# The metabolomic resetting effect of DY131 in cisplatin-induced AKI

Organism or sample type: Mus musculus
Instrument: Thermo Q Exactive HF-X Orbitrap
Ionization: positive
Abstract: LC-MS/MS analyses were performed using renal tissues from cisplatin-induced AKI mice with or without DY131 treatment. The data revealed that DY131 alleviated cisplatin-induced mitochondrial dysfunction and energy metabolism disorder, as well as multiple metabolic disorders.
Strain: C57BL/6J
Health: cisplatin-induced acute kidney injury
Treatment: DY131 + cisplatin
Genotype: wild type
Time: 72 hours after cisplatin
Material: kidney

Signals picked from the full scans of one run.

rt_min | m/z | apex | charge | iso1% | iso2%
7.18 | 205.1 | 1.4e5 | - | - | -
7.18 | 618.1 | 6.2e4 | - | - | -
7.18 | 234.1 | 2.8e4 | - | - | -
7.18 | 341.2 | 2.3e4 | - | - | -
7.18 | 322.2 | 1.6e4 | - | - | -
7.19 | 229.1 | 3.8e5 | - | - | -
7.19 | 284.2 | 9.5e4 | - | - | -
7.19 | 189.1 | 5.6e4 | - | - | -
7.19 | 209.1 | 3.5e4 | - | - | -
7.21 | 492.0 | 1.1e5 | - | - | -
7.21 | 510.0 | 5.5e4 | - | - | -
7.21 | 74.1 | 3.7e4 | - | - | -
7.21 | 328.2 | 2.9e4 | - | - | -
7.21 | 340.2 | 2.3e4 | - | - | -
7.21 | 216.1 | 2.1e4 | - | - | -
7.21 | 203.1 | 1.6e4 | - | - | -
7.22 | 143.1 | 1.7e5 | - | - | -
7.22 | 266.1 | 6.5e4 | - | - | -
7.24 | 318.2 | 1.0e5 | 1 | 27 | -
7.24 | 288.2 | 8.5e4 | 1 | 24 | -
7.24 | 139.1 | 5.0e4 | - | - | -
7.24 | 270.1 | 3.1e4 | - | - | -
7.24 | 539.1 | 1.9e4 | - | - | -
7.26 | 839.1 | 4.6e4 | 1 | 37 | -
7.26 | 232.1 | 3.6e4 | - | - | -
7.26 | 354.2 | 3.3e4 | - | - | -
7.26 | 115.1 | 2.8e4 | - | - | -
7.26 | 783.2 | 2.7e4 | - | - | -
7.26 | 179.1 | 2.4e4 | - | - | -
7.27 | 213.1 | 3.3e5 | 1 | 11 | -
7.27 | 428.0 | 1.1e5 | - | - | -
7.27 | 164.1 | 9.7e4 | - | - | -
7.27 | 316.1 | 3.7e4 | - | - | -
7.27 | 145.1 | 2.8e4 | - | - | -
7.27 | 601.3 | 2.7e4 | - | - | -
7.27 | 273.0 | 2.4e4 | - | - | -
7.27 | 207.2 | 2.1e4 | - | - | -
7.27 | 119.1 | 1.9e4 | - | - | -
7.27 | 338.1 | 1.7e4 | - | - | -
7.29 | 344.1 | 1.8e5 | - | - | -
7.29 | 298.1 | 1.8e5 | - | - | -
7.29 | 286.1 | 1.5e5 | - | - | -
7.29 | 285.1 | 1.0e5 | - | - | -
7.29 | 388.2 | 9.8e4 | - | - | -
7.29 | 235.1 | 5.6e4 | - | - | -
7.29 | 544.1 | 4.1e4 | - | - | -
7.29 | 366.1 | 2.0e4 | - | - | -
7.30 | 249.1 | 3.3e5 | - | - | -
7.30 | 95.1 | 9.7e4 | - | - | -
7.30 | 93.0 | 3.9e4 | - | - | -
7.30 | 272.0 | 2.8e4 | - | - | -
7.30 | 317.2 | 2.5e4 | - | - | -
7.30 | 430.1 | 2.0e4 | - | - | -
7.30 | 536.2 | 1.6e4 | - | - | -
7.32 | 276.1 | 1.7e5 | - | - | -
7.32 | 141.1 | 1.5e5 | - | - | -
7.32 | 451.1 | 2.6e4 | - | - | -
7.32 | 193.1 | 1.4e4 | - | - | -
7.33 | 309.1 | 1.3e5 | - | - | -
7.33 | 204.1 | 7.9e4 | - | - | -
7.33 | 146.1 | 4.4e4 | - | - | -
7.33 | 486.0 | 3.3e4 | - | - | -
7.33 | 107.1 | 2.7e4 | - | - | -
7.35 | 373.1 | 3.5e4 | - | - | -
7.35 | 215.1 | 3.1e4 | - | - | -
7.35 | 328.1 | 2.9e4 | - | - | -
7.37 | 306.1 | 1.8e5 | - | - | -
7.37 | 363.1 | 8.3e4 | - | - | -
7.37 | 391.1 | 3.0e4 | - | - | -
7.38 | 142.0 | 3.9e5 | - | - | -
7.38 | 159.1 | 7.5e4 | - | - | -
7.38 | 395.1 | 4.9e4 | - | - | -
7.38 | 236.1 | 4.0e4 | - | - | -
7.38 | 514.2 | 3.5e4 | - | - | -
7.38 | 183.1 | 3.0e4 | - | - | -
7.40 | 208.2 | 2.8e5 | 1 | 18 | -
7.40 | 276.1 | 2.6e5 | - | - | -
7.40 | 575.1 | 1.5e5 | - | - | -
7.40 | 287.1 | 6.1e4 | - | - | -
7.40 | 139.1 | 6.1e4 | - | - | -
7.40 | 303.1 | 4.9e4 | - | - | -
7.40 | 305.1 | 4.5e4 | - | - | -
7.40 | 295.1 | 4.4e4 | - | - | -
7.40 | 325.1 | 1.9e4 | - | - | -
7.40 | 263.1 | 1.9e4 | - | - | -
7.41 | 275.1 | 3.1e5 | - | - | -
7.41 | 582.1 | 2.1e5 | - | - | -
7.41 | 116.1 | 1.4e5 | - | - | -
7.41 | 361.2 | 8.8e4 | - | - | -
7.41 | 365.2 | 8.1e4 | - | - | -
7.41 | 381.1 | 6.9e4 | - | - | -
7.41 | 212.2 | 4.2e4 | - | - | -
7.41 | 268.1 | 4.2e4 | - | - | -
7.41 | 181.2 | 3.3e4 | - | - | -
7.41 | 238.1 | 2.8e4 | - | - | -
7.41 | 200.1 | 2.7e4 | - | - | -
7.41 | 274.1 | 1.9e4 | - | - | -
7.43 | 810.1 | 8.1e4 | - | - | -
7.43 | 108.1 | 7.1e4 | - | - | -
7.45 | 327.1 | 6.9e4 | - | - | -
7.45 | 227.2 | 3.7e4 | - | - | -
7.46 | 389.2 | 2.7e5 | - | - | -
7.46 | 500.1 | 2.2e5 | 1 | 20 | -
7.46 | 285.1 | 2.2e5 | - | - | -
7.46 | 289.2 | 1.4e5 | - | - | -
7.46 | 200.1 | 3.0e4 | - | - | -
7.46 | 518.1 | 2.9e4 | - | - | -
7.46 | 244.1 | 2.9e4 | - | - | -
7.46 | 198.1 | 1.8e4 | - | - | -
7.48 | 169.1 | 3.3e5 | - | - | -
7.48 | 360.1 | 1.5e5 | - | - | -
7.48 | 225.2 | 1.1e5 | - | - | -
7.48 | 160.1 | 1.0e5 | - | - | -
7.48 | 530.1 | 9.3e4 | 1 | 24 | -
7.48 | 467.0 | 8.8e4 | - | - | -
7.48 | 284.2 | 7.7e4 | - | - | -
7.48 | 166.1 | 4.9e4 | - | - | -
7.48 | 548.1 | 2.1e4 | - | - | -
7.48 | 82.0 | 1.6e4 | - | - | -
7.49 | 310.2 | 3.9e5 | 1 | 16 | -
7.49 | 264.0 | 3.3e5 | 1 | 13 | -
7.49 | 208.2 | 2.7e5 | - | - | -
7.49 | 143.1 | 2.6e5 | - | - | -
7.49 | 412.1 | 2.2e5 | - | - | -
7.49 | 116.1 | 1.6e5 | - | - | -
7.49 | 695.1 | 1.1e5 | - | - | -
7.49 | 559.1 | 1.0e5 | - | - | -
7.49 | 380.1 | 8.7e4 | - | - | -
7.49 | 473.1 | 7.4e4 | - | - | -
7.49 | 485.1 | 6.9e4 | - | - | -
7.49 | 256.3 | 6.4e4 | - | - | -
7.49 | 271.1 | 5.8e4 | - | - | -
7.49 | 458.1 | 5.3e4 | - | - | -
7.49 | 386.0 | 5.3e4 | - | - | -
7.49 | 392.0 | 4.4e4 | - | - | -
7.49 | 158.1 | 3.8e4 | - | - | -
7.49 | 221.1 | 3.0e4 | - | - | -
7.49 | 338.1 | 1.8e4 | - | - | -
7.51 | 426.0 | 3.7e5 | - | - | -
7.51 | 370.1 | 3.1e5 | 1 | 13 | -
7.51 | 468.1 | 2.4e5 | 1 | 21 | -
7.51 | 282.1 | 1.6e5 | - | - | -
7.51 | 255.1 | 1.1e5 | - | - | -
7.51 | 223.1 | 6.9e4 | - | - | -
7.51 | 233.1 | 3.8e4 | - | - | -
7.51 | 161.0 | 3.3e4 | - | - | -
7.51 | 119.0 | 3.0e4 | - | - | -
7.51 | 328.2 | 2.9e4 | - | - | -
7.51 | 238.2 | 2.8e4 | - | - | -
7.52 | 298.1 | 1.1e5 | - | - | -
7.52 | 191.1 | 7.4e4 | - | - | -
7.52 | 450.1 | 4.6e4 | - | - | -
7.52 | 211.1 | 2.9e4 | - | - | -
7.52 | 308.2 | 2.4e4 | - | - | -
7.52 | 269.2 | 1.9e4 | - | - | -
7.54 | 218.1 | 9.1e4 | - | - | -
7.54 | 256.3 | 6.9e4 | - | - | -
7.54 | 369.0 | 6.0e4 | - | - | -
7.54 | 178.0 | 4.0e4 | - | - | -
7.54 | 207.1 | 2.8e4 | - | - | -
7.54 | 317.1 | 2.5e4 | - | - | -
7.56 | 208.2 | 2.7e5 | - | - | -
7.56 | 263.0 | 1.6e5 | - | - | -
7.56 | 310.1 | 6.6e4 | - | - | -
7.56 | 284.2 | 6.6e4 | - | - | -
7.56 | 275.1 | 4.6e4 | - | - | -
7.56 | 214.0 | 4.2e4 | - | - | -
7.56 | 307.0 | 3.7e4 | - | - | -
7.56 | 536.2 | 2.2e4 | - | - | -
7.57 | 96.0 | 3.8e5 | - | - | -
7.57 | 195.0 | 2.6e5 | - | - | -
7.57 | 126.1 | 2.3e5 | - | - | -
7.57 | 168.1 | 2.1e5 | - | - | -
7.57 | 630.1 | 1.7e5 | - | - | -
7.57 | 405.0 | 1.6e5 | - | - | -
7.57 | 587.3 | 1.2e5 | - | - | -
7.57 | 427.0 | 1.2e5 | - | - | -
7.57 | 98.1 | 1.2e5 | - | - | -
7.57 | 848.1 | 9.0e4 | - | - | -
7.57 | 257.0 | 8.6e4 | - | - | -
7.57 | 190.0 | 7.8e4 | - | - | -
7.57 | 625.1 | 7.7e4 | - | - | -
7.57 | 127.1 | 6.8e4 | - | - | -
7.57 | 251.0 | 4.6e4 | - | - | -
7.57 | 508.1 | 3.0e4 | - | - | -
7.57 | 807.2 | 2.7e4 | - | - | -
7.59 | 498.1 | 4.3e4 | - | - | -
7.59 | 279.0 | 2.7e4 | - | - | -
7.60 | 261.1 | 3.6e5 | - | - | -
7.60 | 288.3 | 2.2e5 | 1 | 18 | -
7.60 | 336.1 | 5.5e4 | - | - | -
7.62 | 364.1 | 2.7e5 | 1 | 11 | -
7.62 | 542.1 | 6.1e4 | - | - | -
7.62 | 199.2 | 4.4e4 | - | - | -
7.62 | 217.1 | 3.0e4 | - | - | -
7.62 | 221.1 | 2.2e4 | - | - | -
7.63 | 234.1 | 1.1e5 | - | - | -
7.63 | 256.3 | 6.3e4 | - | - | -
7.63 | 196.0 | 6.2e4 | - | - | -
7.63 | 218.1 | 3.0e4 | - | - | -
7.63 | 409.2 | 2.8e4 | - | - | -
7.63 | 428.0 | 2.5e4 | - | - | -
7.65 | 182.1 | 2.0e5 | - | - | -
7.65 | 335.1 | 1.4e5 | - | - | -
7.65 | 232.1 | 8.9e4 | - | - | -
7.65 | 207.1 | 2.3e4 | - | - | -
7.66 | 262.1 | 3.7e5 | - | - | -
7.66 | 287.1 | 4.5e4 | - | - | -
7.66 | 200.1 | 3.9e4 | - | - | -
7.68 | 227.2 | 2.6e4 | - | - | -
7.70 | 325.0 | 3.8e5 | 1 | 10 | 13
7.70 | 620.1 | 5.3e4 | - | - | -
7.70 | 233.1 | 4.8e4 | - | - | -
7.70 | 163.1 | 4.0e4 | - | - | -
7.70 | 842.1 | 2.7e4 | - | - | -
7.70 | 81.0 | 2.7e4 | - | - | -
7.71 | 302.1 | 2.4e5 | 1 | 25 | -
7.71 | 284.1 | 2.1e5 | - | - | -
7.71 | 319.1 | 1.8e5 | - | - | -
7.71 | 341.0 | 1.7e5 | 1 | 18 | -
7.71 | 375.1 | 1.2e5 | - | - | -
7.71 | 234.1 | 9.8e4 | - | - | -
7.71 | 268.1 | 7.7e4 | - | - | -
7.71 | 546.2 | 6.2e4 | - | - | -
7.71 | 419.3 | 3.7e4 | - | - | -
7.71 | 340.1 | 3.0e4 | - | - | -
7.71 | 303.1 | 1.9e4 | - | - | -
7.73 | 265.0 | 2.3e5 | - | - | -
7.73 | 423.0 | 2.1e5 | 1 | 17 | -
7.73 | 420.2 | 1.7e5 | - | - | -
7.73 | 282.1 | 1.6e5 | - | - | -
7.73 | 465.1 | 9.8e4 | - | - | -
7.73 | 568.2 | 8.0e4 | - | - | -
7.73 | 140.1 | 5.5e4 | - | - | -
7.73 | 290.1 | 4.4e4 | - | - | -
7.73 | 372.2 | 4.3e4 | - | - | -
7.73 | 236.1 | 4.3e4 | - | - | -
7.73 | 210.0 | 3.8e4 | - | - | -
7.73 | 227.2 | 3.3e4 | - | - | -
7.74 | 212.0 | 2.2e5 | - | - | -
7.74 | 511.1 | 1.8e5 | - | - | -
7.74 | 138.1 | 1.7e5 | - | - | -
7.74 | 486.0 | 1.1e5 | - | - | -
7.74 | 299.2 | 3.0e4 | - | - | -
7.74 | 408.2 | 2.2e4 | - | - | -
7.74 | 216.1 | 1.5e4 | - | - | -
7.74 | 135.1 | 1.3e4 | - | - | -
7.76 | 204.1 | 3.0e5 | - | - | -
7.76 | 300.1 | 1.2e5 | - | - | -
7.76 | 202.1 | 1.0e5 | - | - | -
7.76 | 273.1 | 7.7e4 | - | - | -
7.76 | 284.2 | 6.2e4 | - | - | -
7.76 | 177.1 | 3.3e4 | - | - | -
7.76 | 398.1 | 2.5e4 | - | - | -
7.76 | 191.1 | 2.1e4 | - | - | -
7.77 | 186.1 | 2.0e5 | - | - | -
7.77 | 192.0 | 6.6e4 | - | - | -
7.77 | 589.1 | 3.9e4 | - | - | -
7.77 | 207.1 | 2.7e4 | - | - | -
7.77 | 269.1 | 2.1e4 | - | - | -
7.77 | 314.1 | 2.0e4 | - | - | -
7.79 | 322.0 | 1.7e5 | - | - | -
7.79 | 584.1 | 1.7e5 | - | - | -
7.79 | 422.0 | 8.4e4 | - | - | -
7.79 | 228.2 | 4.2e4 | - | - | -
7.79 | 302.2 | 3.9e4 | - | - | -
7.79 | 227.2 | 2.9e4 | - | - | -
7.79 | 326.2 | 2.6e4 | - | - | -
7.80 | 371.0 | 2.3e5 | - | - | -
7.80 | 697.1 | 1.8e5 | 1 | 22 | -
7.80 | 661.1 | 6.4e4 | - | - | -
7.80 | 212.2 | 5.3e4 | - | - | -
7.80 | 380.1 | 5.2e4 | - | - | -
7.80 | 178.1 | 3.0e4 | - | - | -
7.80 | 312.1 | 2.4e4 | - | - | -
7.82 | 447.1 | 3.1e5 | - | - | -
7.82 | 324.1 | 2.9e5 | - | - | -
7.82 | 337.1 | 6.4e4 | - | - | -
7.82 | 428.2 | 6.2e4 | - | - | -
7.82 | 289.2 | 5.3e4 | - | - | -
7.82 | 209.2 | 4.5e4 | - | - | -
7.82 | 146.1 | 4.0e4 | - | - | -
7.82 | 172.1 | 3.7e4 | - | - | -
7.82 | 228.0 | 3.7e4 | - | - | -
7.82 | 207.0 | 2.4e4 | - | - | -
7.82 | 407.1 | 1.8e4 | - | - | -
7.84 | 427.0 | 5.0e4 | - | - | -
7.84 | 236.1 | 4.6e4 | - | - | -
7.84 | 502.1 | 2.4e4 | - | - | -
7.84 | 304.1 | 2.3e4 | - | - | -
7.84 | 107.1 | 2.2e4 | - | - | -
7.84 | 293.1 | 2.0e4 | - | - | -
7.84 | 189.1 | 1.2e4 | - | - | -
7.85 | 277.1 | 1.9e5 | 1 | 12 | -
7.85 | 313.0 | 1.6e5 | - | - | -
7.85 | 270.1 | 8.0e4 | 1 | 17 | -
7.85 | 315.1 | 6.1e4 | - | - | -
7.85 | 230.1 | 4.1e4 | - | - | -
7.85 | 323.2 | 2.4e4 | - | - | -
7.85 | 278.0 | 1.2e4 | - | - | -
7.87 | 302.1 | 2.3e5 | - | - | -
7.87 | 168.1 | 3.6e4 | - | - | -
7.87 | 280.0 | 3.0e4 | - | - | -
7.87 | 338.1 | 2.3e4 | - | - | -
7.87 | 213.1 | 2.0e4 | - | - | -
7.88 | 341.0 | 1.3e5 | - | - | -
7.88 | 505.2 | 4.0e4 | - | - | -
7.88 | 214.1 | 2.6e4 | - | - | -
7.88 | 480.2 | 2.5e4 | - | - | -
7.88 | 391.1 | 1.5e4 | - | - | -
7.90 | 499.1 | 2.9e4 | - | - | -
7.91 | 176.0 | 1.3e5 | - | - | -
7.91 | 486.1 | 1.2e5 | - | - | -
7.91 | 663.1 | 7.2e4 | - | - | -
7.91 | 304.2 | 5.5e4 | - | - | -
7.91 | 469.1 | 5.0e4 | - | - | -
7.91 | 236.1 | 4.3e4 | - | - | -
7.91 | 317.0 | 2.9e4 | - | - | -
7.91 | 210.1 | 1.7e4 | - | - | -
7.91 | 493.1 | 1.5e4 | - | - | -
7.91 | 504.1 | 1.5e4 | - | - | -
7.93 | 288.3 | 1.8e5 | - | - | -
7.93 | 281.0 | 6.1e4 | - | - | -
7.93 | 815.1 | 3.8e4 | - | - | -
7.93 | 303.0 | 3.3e4 | - | - | -
7.93 | 201.0 | 3.3e4 | - | - | -
7.93 | 373.9 | 2.4e4 | - | - | -
7.93 | 416.9 | 2.3e4 | - | - | -
7.93 | 430.9 | 2.2e4 | - | - | -
7.95 | 431.2 | 3.0e4 | - | - | -
7.95 | 398.1 | 2.6e4 | - | - | -
7.95 | 438.8 | 1.9e4 | - | - | -
7.95 | 510.1 | 1.4e4 | - | - | -
7.96 | 631.1 | 2.4e5 | 1 | 18 | -
7.96 | 274.1 | 1.9e5 | - | - | -
7.96 | 372.1 | 5.7e4 | - | - | -
7.96 | 299.1 | 5.2e4 | - | - | -
7.96 | 365.1 | 4.4e4 | - | - | -
7.96 | 390.1 | 2.5e4 | - | - | -
7.96 | 427.1 | 2.2e4 | - | - | -
7.96 | 376.1 | 2.0e4 | - | - | -
7.98 | 305.1 | 2.4e5 | - | - | -
7.98 | 483.0 | 3.2e4 | - | - | -
7.98 | 260.0 | 2.6e4 | - | - | -
7.98 | 296.0 | 2.4e4 | - | - | -
7.98 | 198.1 | 2.4e4 | - | - | -
7.99 | 242.0 | 2.3e5 | - | - | -
7.99 | 478.1 | 1.2e5 | - | - | -
7.99 | 276.1 | 3.5e4 | - | - | -
7.99 | 450.0 | 3.4e4 | - | - | -
7.99 | 267.1 | 1.2e4 | - | - | -
8.01 | 200.1 | 3.5e4 | - | - | -
8.03 | 253.1 | 2.3e5 | - | - | -
8.03 | 288.3 | 2.0e5 | - | - | -
8.03 | 256.3 | 5.9e4 | - | - | -
8.03 | 80.0 | 3.4e4 | - | - | -
8.03 | 195.1 | 2.6e4 | - | - | -
8.03 | 244.1 | 2.3e4 | - | - | -
8.03 | 294.2 | 1.7e4 | - | - | -
8.04 | 380.1 | 2.8e5 | - | - | -
8.04 | 362.0 | 1.5e5 | - | - | -
8.04 | 209.2 | 4.7e4 | - | - | -
8.04 | 490.1 | 2.4e4 | - | - | -
8.04 | 207.2 | 2.2e4 | - | - | -
8.04 | 569.1 | 2.0e4 | - | - | -
8.04 | 319.1 | 1.6e4 | - | - | -
8.04 | 179.1 | 1.6e4 | - | - | -
8.04 | 161.1 | 1.3e4 | - | - | -
8.06 | 346.1 | 3.1e5 | - | - | -
8.06 | 155.0 | 2.5e5 | - | - | -
8.06 | 387.1 | 1.1e5 | - | - | -
8.06 | 220.0 | 8.4e4 | - | - | -
8.06 | 260.1 | 7.4e4 | - | - | -
8.06 | 494.2 | 4.1e4 | - | - | -
8.06 | 183.1 | 4.0e4 | - | - | -
8.06 | 214.1 | 3.5e4 | - | - | -
8.06 | 261.1 | 2.7e4 | - | - | -
8.06 | 706.1 | 2.0e4 | - | - | -
8.06 | 332.2 | 1.9e4 | - | - | -
8.07 | 327.1 | 2.5e5 | - | - | -
8.07 | 164.0 | 1.9e5 | - | - | -
8.07 | 424.1 | 1.4e5 | - | - | -
8.07 | 367.0 | 9.6e4 | - | - | -
8.07 | 377.1 | 8.3e4 | - | - | -
8.07 | 487.1 | 5.6e4 | - | - | -
8.07 | 565.1 | 4.7e4 | - | - | -
8.07 | 505.1 | 3.0e4 | - | - | -
8.07 | 589.0 | 2.8e4 | - | - | -
8.07 | 177.1 | 2.6e4 | - | - | -
8.07 | 173.1 | 2.6e4 | - | - | -
8.07 | 322.1 | 2.0e4 | - | - | -
8.07 | 536.2 | 2.0e4 | - | - | -
8.09 | 530.8 | 8.5e4 | - | - | -
8.09 | 531.3 | 4.7e4 | - | - | -
8.09 | 244.0 | 3.4e4 | - | - | -
8.09 | 318.2 | 1.3e4 | - | - | -
8.10 | 334.1 | 1.5e5 | - | - | -
8.10 | 236.0 | 5.2e4 | - | - | -
8.10 | 444.0 | 4.0e4 | - | - | -
8.10 | 470.2 | 4.0e4 | - | - | -
